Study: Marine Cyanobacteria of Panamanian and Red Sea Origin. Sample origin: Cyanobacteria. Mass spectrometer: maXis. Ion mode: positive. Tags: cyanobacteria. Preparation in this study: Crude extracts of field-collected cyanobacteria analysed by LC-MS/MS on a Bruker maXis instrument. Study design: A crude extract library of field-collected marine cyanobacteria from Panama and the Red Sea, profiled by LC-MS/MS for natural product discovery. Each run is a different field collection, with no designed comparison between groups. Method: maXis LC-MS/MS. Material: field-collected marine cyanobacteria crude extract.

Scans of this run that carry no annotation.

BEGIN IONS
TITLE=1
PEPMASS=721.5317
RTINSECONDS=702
162.112 4
164.155 3
249.159 3
379.224 4
476.204 3
534.257 3
549.232 4
663.496 8
718.461 4
718.710 8
719.473 7
719.549 4
719.726 5
721.521 100
END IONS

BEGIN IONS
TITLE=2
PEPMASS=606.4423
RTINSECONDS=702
192.067 21
217.124 29
235.132 20
276.161 69
304.157 30
322.166 100
323.167 22
434.294 36
435.301 22
436.292 25
467.254 20
501.227 28
603.399 46
603.570 20
END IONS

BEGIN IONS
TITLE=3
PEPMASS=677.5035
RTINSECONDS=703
184.068 6
195.101 4
233.082 10
237.076 6
239.089 7
251.094 5
261.074 4
279.082 5
565.305 5
617.393 4
674.456 10
675.463 7
675.536 6
677.496 100
END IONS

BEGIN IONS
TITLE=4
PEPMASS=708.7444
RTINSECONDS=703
236.149 12
446.343 14
454.355 8
472.363 14
474.376 7
500.392 6
535.277 8
536.257 13
704.698 11
705.698 11
706.456 8
706.720 70
706.800 7
708.735 100
END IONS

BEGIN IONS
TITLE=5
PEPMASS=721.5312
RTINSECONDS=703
139.086 43
379.216 34
495.269 33
534.260 46
535.261 49
607.443 43
659.451 37
663.480 80
718.551 48
718.661 41
718.717 100
719.462 62
719.632 45
719.725 46
END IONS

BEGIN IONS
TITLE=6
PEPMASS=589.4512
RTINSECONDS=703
165.122 5
193.050 7
211.059 8
216.133 5
250.251 8
275.194 6
286.147 8
463.303 8
479.255 6
535.326 5
586.425 5
587.423 5
587.533 7
589.443 100
END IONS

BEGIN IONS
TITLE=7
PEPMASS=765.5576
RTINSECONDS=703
236.149 11
283.117 11
296.296 11
314.301 14
568.532 15
586.539 21
761.772 18
762.579 18
762.622 38
762.773 13
763.458 13
763.540 11
763.612 18
765.547 100
END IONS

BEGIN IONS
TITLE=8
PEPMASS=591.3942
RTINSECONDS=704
128.069 4
156.072 5
167.071 5
193.048 9
211.059 5
215.084 7
279.080 5
333.196 5
479.262 19
480.272 7
481.277 9
531.367 6
589.445 100
591.386 100
END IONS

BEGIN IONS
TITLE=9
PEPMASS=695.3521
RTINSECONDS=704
458.385 22
503.252 18
504.250 12
549.245 11
563.304 12
564.303 11
565.241 12
580.300 20
581.306 13
589.278 13
591.297 13
635.288 19
693.470 12
695.346 100
END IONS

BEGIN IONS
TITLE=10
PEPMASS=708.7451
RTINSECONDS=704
184.125 4
236.147 14
446.342 6
472.361 13
474.373 5
500.392 4
536.275 4
581.310 4
704.704 6
705.710 8
706.435 4
706.589 4
706.724 50
708.737 100
END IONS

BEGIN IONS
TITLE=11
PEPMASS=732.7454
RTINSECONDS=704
236.148 34
253.071 38
310.241 20
474.381 99
475.386 21
480.374 22
495.325 24
498.378 37
499.381 18
572.527 35
664.666 17
729.488 24
729.707 30
730.719 100
END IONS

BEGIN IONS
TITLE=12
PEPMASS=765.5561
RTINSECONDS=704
265.104 15
475.378 10
586.541 15
703.434 12
761.584 15
761.765 26
762.488 9
762.605 25
762.625 23
762.685 12
762.783 10
763.473 10
763.637 16
765.548 100
END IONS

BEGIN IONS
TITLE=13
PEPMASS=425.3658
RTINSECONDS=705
98.060 13
126.056 11
127.057 2
144.065 4
152.106 2
168.104 2
169.108 2
173.025 2
175.153 2
283.077 2
390.208 2
405.163 2
410.912 2
425.360 100
END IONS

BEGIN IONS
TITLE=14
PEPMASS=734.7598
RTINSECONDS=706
144.102 8
181.051 10
236.149 25
253.069 18
271.079 7
383.207 10
474.382 46
475.382 8
498.378 11
572.514 7
730.729 10
731.725 10
732.740 69
734.753 100
END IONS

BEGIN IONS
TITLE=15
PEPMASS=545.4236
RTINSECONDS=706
100.080 7
123.121 7
171.127 7
183.203 9
255.210 8
293.142 6
381.401 9
382.407 9
402.198 8
419.278 9
446.323 11
543.377 15
543.490 8
545.418 100
END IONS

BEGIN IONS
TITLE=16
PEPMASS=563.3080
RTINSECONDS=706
161.093 5
434.250 4
435.252 7
461.233 4
461.798 4
511.458 4
534.261 4
535.268 9
535.305 11
536.250 5
536.307 5
560.517 4
561.393 15
563.303 100
END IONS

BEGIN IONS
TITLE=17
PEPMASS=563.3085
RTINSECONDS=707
95.054 5
133.100 6
305.185 6
433.203 5
435.253 11
436.258 6
447.220 6
448.227 8
535.305 21
536.301 8
560.410 6
561.404 7
561.517 5
563.303 100
END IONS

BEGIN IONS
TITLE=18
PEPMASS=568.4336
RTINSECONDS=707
133.098 16
147.117 16
159.114 18
167.070 18
185.137 15
213.076 45
240.273 25
253.070 21
309.132 32
441.323 15
476.363 50
477.368 20
565.304 17
568.427 100
END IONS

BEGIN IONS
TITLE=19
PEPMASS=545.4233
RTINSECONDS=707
124.103 4
168.099 8
191.106 5
199.095 7
225.214 4
320.155 6
382.418 6
419.274 9
446.325 9
447.338 5
448.328 6
542.349 5
543.375 8
545.419 100
END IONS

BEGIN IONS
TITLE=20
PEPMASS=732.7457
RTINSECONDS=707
209.079 10
236.147 24
253.069 12
271.077 14
284.302 11
456.367 9
474.378 39
491.208 15
498.380 18
535.270 12
564.238 16
565.243 12
730.724 54
732.736 100
END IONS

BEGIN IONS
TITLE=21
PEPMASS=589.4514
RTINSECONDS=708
156.070 3
167.069 3
185.084 2
193.048 3
195.065 2
199.094 4
213.074 9
383.201 2
441.318 3
463.304 4
511.388 2
587.357 2
587.417 4
589.443 100
END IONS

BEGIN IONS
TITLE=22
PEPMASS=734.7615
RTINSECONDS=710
236.149 19
253.069 7
456.363 7
474.380 20
475.382 6
491.215 6
498.380 10
556.529 5
564.237 8
565.235 9
730.727 5
732.465 5
732.737 30
734.751 100
END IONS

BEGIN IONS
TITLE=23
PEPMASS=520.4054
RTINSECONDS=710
145.069 8
149.094 17
191.105 19
232.137 9
237.115 10
250.144 40
251.144 16
278.136 17
296.156 11
298.152 10
502.314 8
517.355 8
518.479 11
520.399 100
END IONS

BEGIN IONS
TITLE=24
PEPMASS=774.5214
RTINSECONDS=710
277.105 27
288.157 21
306.166 11
334.160 19
586.541 18
600.551 14
602.363 14
662.383 10
714.486 15
770.734 22
771.504 13
771.738 19
772.497 42
774.514 100
END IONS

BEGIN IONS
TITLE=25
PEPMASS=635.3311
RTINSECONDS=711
230.112 4
287.146 3
461.232 7
487.250 4
533.255 39
534.258 17
535.262 5
575.302 31
576.303 18
577.311 3
593.275 36
594.279 17
633.471 100
635.325 71
END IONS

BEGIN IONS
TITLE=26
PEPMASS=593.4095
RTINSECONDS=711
149.060 7
167.070 6
195.066 7
213.077 13
305.175 4
421.254 6
479.264 7
533.378 5
534.385 6
589.449 5
590.447 34
591.386 22
591.449 10
593.404 100
END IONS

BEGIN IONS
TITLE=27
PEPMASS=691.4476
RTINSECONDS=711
205.085 24
223.099 5
233.084 7
251.090 47
252.095 15
269.099 8
325.167 6
458.384 5
519.292 10
579.312 5
631.417 6
688.472 10
689.476 9
691.440 100
END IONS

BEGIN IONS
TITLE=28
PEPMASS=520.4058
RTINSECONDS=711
146.117 6
149.101 9
165.090 6
190.124 8
191.108 10
208.125 6
250.144 27
251.150 8
271.155 6
278.140 9
279.136 6
296.153 10
397.293 7
520.402 100
END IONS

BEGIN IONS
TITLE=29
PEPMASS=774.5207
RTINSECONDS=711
277.106 18
288.166 11
295.120 23
306.174 16
334.161 24
600.552 10
712.473 12
714.496 25
715.494 11
770.747 17
771.506 13
772.501 36
772.626 10
774.510 100
END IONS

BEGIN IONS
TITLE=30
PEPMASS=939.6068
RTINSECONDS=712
220.174 2
415.180 5
416.174 3
417.187 2
527.294 2
528.302 4
584.365 2
661.415 2
693.360 2
754.517 2
935.637 4
936.650 5
937.835 4
939.595 100
END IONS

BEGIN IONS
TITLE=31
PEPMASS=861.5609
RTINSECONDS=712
163.110 25
415.175 100
416.179 27
471.237 82
527.299 90
528.303 37
581.240 19
637.300 37
693.362 74
731.417 28
732.418 20
749.422 70
750.432 34
861.551 44
END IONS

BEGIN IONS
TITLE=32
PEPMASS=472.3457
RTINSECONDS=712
58.030 4
98.061 11
99.057 6
105.070 4
109.099 4
126.054 11
127.058 7
190.084 6
198.243 4
279.904 4
454.773 4
470.387 4
470.449 4
472.340 100
END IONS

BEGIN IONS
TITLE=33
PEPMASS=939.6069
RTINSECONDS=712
219.173 2
415.172 2
416.179 2
471.237 2
472.237 2
473.239 1
527.305 2
528.305 2
563.238 2
661.401 2
750.417 1
935.636 4
936.640 1
939.594 100
END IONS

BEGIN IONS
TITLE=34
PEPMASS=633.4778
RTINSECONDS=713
200.104 2
461.237 2
515.244 2
522.314 2
533.256 13
534.258 5
575.301 10
576.300 3
593.277 9
594.283 5
630.449 2
631.461 2
631.600 2
633.470 100
END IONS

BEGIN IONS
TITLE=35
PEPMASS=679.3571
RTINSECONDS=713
458.383 12
473.236 9
531.236 18
551.263 9
559.234 8
573.285 39
574.290 21
575.294 7
593.313 21
594.312 8
661.338 22
662.338 13
677.495 56
679.349 100
END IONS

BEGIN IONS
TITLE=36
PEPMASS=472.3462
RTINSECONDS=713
98.060 29
126.053 5
127.062 3
135.076 3
190.079 6
191.090 3
195.074 4
199.160 3
332.256 3
432.062 2
467.422 4
469.290 3
470.397 5
472.341 100
END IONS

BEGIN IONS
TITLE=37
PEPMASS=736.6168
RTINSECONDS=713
236.150 26
237.152 7
253.074 6
456.370 7
474.378 31
475.382 15
480.365 8
498.383 15
499.382 11
732.737 18
733.541 7
733.740 23
734.753 100
736.610 98
END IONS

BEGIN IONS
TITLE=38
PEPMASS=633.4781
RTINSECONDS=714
97.103 2
142.062 2
170.091 2
190.140 2
351.305 2
383.328 2
434.229 2
473.227 2
518.537 2
575.302 2
593.269 4
630.509 2
631.463 4
633.471 100
END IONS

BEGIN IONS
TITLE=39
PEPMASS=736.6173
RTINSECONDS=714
236.150 12
253.071 3
271.080 4
383.207 5
456.372 9
474.380 28
475.380 12
480.364 9
498.379 8
499.377 3
732.737 10
733.742 22
734.752 100
736.609 66
END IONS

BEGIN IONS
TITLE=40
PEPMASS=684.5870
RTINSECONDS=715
205.085 11
236.150 41
251.092 27
325.163 12
446.351 14
456.368 12
458.383 20
474.380 42
475.387 10
576.352 10
609.425 10
681.341 12
682.599 49
684.577 100
END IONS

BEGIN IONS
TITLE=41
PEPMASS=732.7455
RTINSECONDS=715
181.052 8
236.147 17
325.154 6
456.364 10
474.381 40
475.382 11
498.383 20
664.671 7
665.680 6
728.707 6
729.385 6
729.707 10
730.719 32
732.738 100
END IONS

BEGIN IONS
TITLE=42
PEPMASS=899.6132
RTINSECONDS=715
146.116 18
149.126 5
171.025 5
187.114 5
219.175 100
220.179 15
261.181 6
621.267 7
791.558 8
883.479 5
896.596 7
896.796 5
897.541 5
899.604 58
END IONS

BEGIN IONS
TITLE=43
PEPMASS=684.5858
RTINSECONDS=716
233.081 20
236.150 36
244.132 15
251.093 28
269.102 26
325.166 37
458.381 21
474.377 25
574.336 15
628.461 17
681.332 47
682.327 19
682.599 46
684.580 100
END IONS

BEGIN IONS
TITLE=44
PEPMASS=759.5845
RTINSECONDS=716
121.108 12
236.151 26
368.213 11
442.380 12
474.384 47
495.254 11
500.394 13
647.448 29
648.449 15
755.726 13
756.737 56
757.501 17
757.739 48
759.575 100
END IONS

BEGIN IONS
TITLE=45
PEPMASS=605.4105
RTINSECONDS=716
179.067 8
187.073 8
197.086 7
225.074 9
251.097 6
269.106 8
313.261 6
334.244 7
493.278 7
602.498 8
603.381 21
603.458 31
603.557 7
605.403 100
END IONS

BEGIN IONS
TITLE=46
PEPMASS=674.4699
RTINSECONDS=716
238.145 28
250.142 19
270.106 20
293.174 22
294.136 21
326.177 24
447.393 21
477.314 18
593.316 22
655.510 21
671.520 21
672.542 25
672.637 19
674.460 100
END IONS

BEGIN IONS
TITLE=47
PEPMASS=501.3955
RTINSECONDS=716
175.143 13
193.046 25
224.094 36
225.092 11
240.142 6
393.243 7
483.362 10
484.395 8
499.366 24
501.390 100
END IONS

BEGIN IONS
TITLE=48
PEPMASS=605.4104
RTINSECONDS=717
179.073 8
197.082 9
203.143 5
207.066 6
225.074 19
226.080 5
251.097 5
381.159 6
433.257 5
493.280 14
494.281 7
603.375 9
603.457 10
605.405 100
END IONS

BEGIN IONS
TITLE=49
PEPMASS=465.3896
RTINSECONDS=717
168.081 10
182.098 9
224.145 8
238.115 8
242.136 5
250.169 6
308.202 15
321.241 5
336.269 5
353.260 6
420.325 11
427.360 7
463.343 5
465.384 100
END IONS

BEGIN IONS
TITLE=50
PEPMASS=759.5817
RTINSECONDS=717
109.102 11
236.147 18
423.190 7
474.385 8
535.323 11
647.447 26
648.455 9
756.097 7
756.741 36
757.472 8
757.569 10
757.636 8
757.742 31
759.574 100
END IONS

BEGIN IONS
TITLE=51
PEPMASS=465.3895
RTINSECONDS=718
168.081 15
196.076 9
224.145 6
241.134 8
250.160 6
308.204 35
309.205 13
322.251 13
323.259 8
353.261 13
392.328 7
420.324 18
421.331 8
465.385 100
END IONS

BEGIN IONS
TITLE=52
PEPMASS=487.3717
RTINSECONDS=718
141.052 5
169.047 21
205.203 7
211.077 5
225.214 7
243.122 7
415.267 5
485.347 6
487.367 100
END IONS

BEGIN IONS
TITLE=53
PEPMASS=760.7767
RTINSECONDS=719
236.151 8
237.144 7
356.277 7
474.379 20
475.403 8
498.376 10
614.280 7
647.442 21
648.448 9
756.729 12
757.731 24
758.592 8
758.751 39
760.770 100
END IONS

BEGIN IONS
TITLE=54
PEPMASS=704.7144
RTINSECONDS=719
122.095 15
162.110 14
365.269 34
370.345 11
442.351 20
458.380 13
591.310 14
701.510 18
701.589 11
701.688 18
702.513 12
702.614 14
702.688 52
704.708 100
END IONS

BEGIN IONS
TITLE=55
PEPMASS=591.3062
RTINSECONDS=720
476.222 15
477.225 6
477.262 5
503.246 74
504.249 30
505.250 6
521.257 44
522.259 17
549.251 15
550.253 6
563.303 35
564.306 16
589.443 5
591.299 100
END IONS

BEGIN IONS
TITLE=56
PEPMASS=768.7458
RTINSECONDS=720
146.115 2
286.143 2
292.146 2
421.258 3
469.333 2
520.354 2
709.503 2
714.495 2
764.700 2
765.717 6
766.341 2
766.574 3
766.723 41
768.738 100
END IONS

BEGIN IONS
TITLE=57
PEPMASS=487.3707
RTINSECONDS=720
139.080 6
141.058 12
169.022 7
169.050 14
187.059 8
206.041 7
211.057 9
234.189 5
243.122 6
310.178 6
416.274 6
484.417 9
485.361 8
487.365 100
END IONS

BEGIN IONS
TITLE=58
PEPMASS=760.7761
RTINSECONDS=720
104.106 9
236.150 15
474.380 28
524.391 8
535.335 11
613.285 10
614.287 12
647.448 10
648.446 8
756.739 13
757.742 29
758.639 11
758.750 38
760.766 100
END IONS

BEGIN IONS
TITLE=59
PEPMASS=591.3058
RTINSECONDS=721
476.221 14
477.228 4
477.262 5
503.246 88
504.248 30
505.252 5
521.256 47
522.259 15
549.250 13
550.253 7
563.302 33
564.305 13
589.440 7
591.298 100
END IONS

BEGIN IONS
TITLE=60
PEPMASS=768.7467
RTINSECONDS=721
105.069 2
236.090 2
251.093 2
305.146 3
421.251 3
430.296 2
705.545 2
765.512 2
765.538 2
765.703 5
766.428 2
766.523 3
766.724 45
768.739 100
END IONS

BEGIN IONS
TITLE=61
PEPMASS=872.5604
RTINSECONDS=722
326.177 65
344.181 60
372.182 64
390.197 85
507.314 40
640.373 41
700.400 46
812.532 100
813.564 89
814.595 42
869.580 52
869.879 71
870.784 55
870.884 91
END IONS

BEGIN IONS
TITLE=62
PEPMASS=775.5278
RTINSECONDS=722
249.110 53
259.100 65
277.107 62
288.163 48
295.121 65
304.264 48
517.257 49
535.276 49
756.582 76
772.496 77
772.745 61
773.512 81
773.685 65
775.519 100
END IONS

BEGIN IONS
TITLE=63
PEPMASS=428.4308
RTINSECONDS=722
142.123 9
146.095 6
163.150 6
171.117 8
174.126 8
211.145 5
341.252 8
366.197 10
411.363 5
426.216 7
428.425 100
END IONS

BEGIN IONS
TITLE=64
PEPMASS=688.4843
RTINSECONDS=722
205.087 26
233.083 30
234.150 9
236.148 8
251.093 49
262.144 10
269.103 8
308.151 13
516.332 16
576.347 15
628.455 26
631.422 9
686.462 19
688.478 100
END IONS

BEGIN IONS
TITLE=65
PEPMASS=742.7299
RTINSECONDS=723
105.071 2
237.152 2
257.231 2
535.269 3
560.508 3
722.545 2
723.556 3
738.623 5
738.689 4
739.694 6
740.503 3
740.603 2
740.708 57
742.722 100
END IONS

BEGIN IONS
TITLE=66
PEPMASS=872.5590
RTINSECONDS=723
344.185 19
354.178 13
372.180 12
390.188 20
507.306 16
752.506 12
812.523 30
813.550 11
814.546 15
869.622 13
869.876 13
870.723 11
870.873 11
872.548 100
END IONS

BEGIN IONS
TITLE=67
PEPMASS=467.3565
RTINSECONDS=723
187.076 26
213.094 30
223.113 12
224.114 14
226.099 23
241.123 100
242.126 18
253.122 15
254.128 11
449.342 54
450.348 27
465.227 17
465.382 22
465.428 13
END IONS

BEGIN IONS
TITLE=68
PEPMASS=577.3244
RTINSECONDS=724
435.253 7
436.257 5
447.221 5
461.232 6
507.275 20
508.274 9
532.247 5
533.251 5
534.260 8
535.271 100
536.274 40
537.276 11
575.302 14
577.320 91
END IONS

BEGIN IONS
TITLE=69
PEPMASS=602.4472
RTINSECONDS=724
161.059 23
179.070 27
189.054 19
207.066 42
225.077 89
411.275 26
433.257 32
490.315 14
493.275 14
503.245 57
521.254 16
545.382 24
600.424 16
602.440 100
END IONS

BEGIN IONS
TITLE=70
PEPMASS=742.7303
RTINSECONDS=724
105.070 2
135.113 2
257.231 2
535.268 3
560.506 4
723.558 2
738.622 3
738.695 8
739.599 3
739.697 7
739.757 2
740.707 50
740.852 2
742.724 100
END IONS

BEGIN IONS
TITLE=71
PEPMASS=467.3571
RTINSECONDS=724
187.077 16
199.076 16
213.092 9
223.115 19
226.099 9
241.125 100
242.126 20
253.119 15
449.343 25
450.344 20
451.344 9
465.233 19
465.385 11
467.351 11
END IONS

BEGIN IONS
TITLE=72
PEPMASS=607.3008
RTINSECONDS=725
225.075 6
420.229 5
493.262 4
503.245 56
504.248 19
505.249 4
521.255 15
522.256 6
537.249 4
563.301 6
565.245 9
566.246 5
605.403 28
607.293 100
END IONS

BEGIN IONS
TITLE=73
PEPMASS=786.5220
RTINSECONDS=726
254.152 5
300.158 8
318.171 8
346.164 22
364.179 7
474.380 6
614.365 5
666.474 5
674.384 6
726.492 18
727.493 8
783.752 7
784.763 13
786.511 100
END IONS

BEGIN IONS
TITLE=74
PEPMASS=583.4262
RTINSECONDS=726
179.070 9
225.075 38
264.123 17
281.139 18
338.193 9
411.269 11
509.280 8
510.285 10
537.276 19
538.279 46
539.279 29
579.327 17
580.326 100
581.329 41
END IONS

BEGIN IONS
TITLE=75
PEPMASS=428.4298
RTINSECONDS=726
165.093 12
189.090 6
409.691 8
426.284 5
426.405 6
428.425 100
END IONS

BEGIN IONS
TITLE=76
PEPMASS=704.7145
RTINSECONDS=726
219.108 35
265.105 59
365.267 35
420.241 55
425.356 37
442.352 71
634.625 34
636.631 33
638.654 39
701.346 38
701.380 53
701.473 75
702.482 58
702.692 100
END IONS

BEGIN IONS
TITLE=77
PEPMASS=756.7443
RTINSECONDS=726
329.250 8
471.196 9
474.373 14
498.375 8
531.086 8
628.584 14
647.463 7
752.701 9
752.775 16
753.681 9
754.546 14
754.608 8
754.719 64
756.735 100
END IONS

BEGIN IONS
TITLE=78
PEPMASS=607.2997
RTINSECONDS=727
225.077 8
420.232 9
433.258 10
493.260 9
503.244 100
504.248 21
521.258 19
522.253 6
563.293 6
565.246 19
566.250 7
604.409 6
604.459 13
605.403 44
END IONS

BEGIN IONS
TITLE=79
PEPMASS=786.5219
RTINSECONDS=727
300.160 7
318.171 9
328.154 6
346.167 23
364.172 6
614.360 5
667.478 4
675.386 5
726.492 10
728.498 4
782.759 7
783.750 5
784.751 8
786.512 100
END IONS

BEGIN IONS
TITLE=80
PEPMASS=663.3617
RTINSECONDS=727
517.255 7
533.258 5
534.263 6
535.271 45
536.274 19
537.276 4
575.304 6
577.317 30
578.319 16
579.317 4
621.311 5
660.465 5
661.467 4
663.354 100
END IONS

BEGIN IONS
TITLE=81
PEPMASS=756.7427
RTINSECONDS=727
204.121 8
207.173 8
271.077 6
564.538 6
582.554 6
583.553 7
669.960 6
712.383 9
725.508 8
752.709 10
753.646 11
753.705 14
754.715 73
756.734 100
END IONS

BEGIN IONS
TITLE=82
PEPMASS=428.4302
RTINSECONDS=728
105.070 46
118.067 45
241.212 73
426.215 100
426.327 85
426.407 88
END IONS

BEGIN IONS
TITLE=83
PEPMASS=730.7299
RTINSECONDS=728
236.146 20
262.252 10
263.255 14
456.368 12
468.327 12
469.332 9
474.385 13
500.397 17
561.342 15
660.655 10
673.453 9
727.696 11
728.702 40
730.723 100
END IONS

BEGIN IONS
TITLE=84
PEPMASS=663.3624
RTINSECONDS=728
517.262 4
533.254 6
534.261 6
535.272 67
536.276 18
537.278 6
575.305 9
576.304 5
577.319 78
578.321 36
579.322 7
621.308 12
622.309 4
663.357 100
END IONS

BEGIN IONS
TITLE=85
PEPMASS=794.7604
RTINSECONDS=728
146.137 3
197.141 3
248.174 3
323.112 4
486.191 3
695.638 3
746.585 3
790.693 3
790.741 3
791.705 3
792.509 4
792.608 5
792.736 33
794.756 100
END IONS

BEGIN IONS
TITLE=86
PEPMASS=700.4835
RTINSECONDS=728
228.140 6
246.149 9
256.134 9
274.144 21
302.137 11
320.151 23
321.155 6
416.205 8
528.332 18
588.348 8
589.356 6
640.454 12
641.458 10
700.476 100
END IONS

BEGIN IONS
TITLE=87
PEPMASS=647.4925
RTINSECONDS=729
145.124 6
187.081 6
264.268 11
279.082 7
426.325 7
542.950 7
592.398 6
632.630 10
644.459 16
644.608 12
645.436 8
645.485 9
645.589 11
647.490 100
END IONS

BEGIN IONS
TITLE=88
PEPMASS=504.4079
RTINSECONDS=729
123.112 7
180.100 18
181.101 8
208.093 8
260.134 7
273.089 6
373.356 7
390.258 7
399.678 6
480.926 7
501.345 9
502.358 8
502.392 10
504.405 100
END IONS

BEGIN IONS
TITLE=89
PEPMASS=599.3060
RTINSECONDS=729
144.086 28
163.108 25
338.193 44
339.196 31
376.186 33
378.186 38
488.299 41
490.311 87
491.316 25
597.311 67
597.447 27
597.518 40
597.611 28
599.299 100
END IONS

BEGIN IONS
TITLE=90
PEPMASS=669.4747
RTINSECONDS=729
446.385 12
578.309 11
579.315 13
580.324 11
624.320 10
631.469 12
665.357 20
666.366 57
666.607 38
666.997 13
667.496 13
667.605 40
667.708 13
669.467 100
END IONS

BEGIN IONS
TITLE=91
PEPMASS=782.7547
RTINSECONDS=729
272.166 27
282.147 27
300.160 68
318.169 48
328.153 41
346.165 100
364.179 22
420.241 19
614.363 37
674.391 25
726.493 58
727.498 27
780.735 26
782.749 61
END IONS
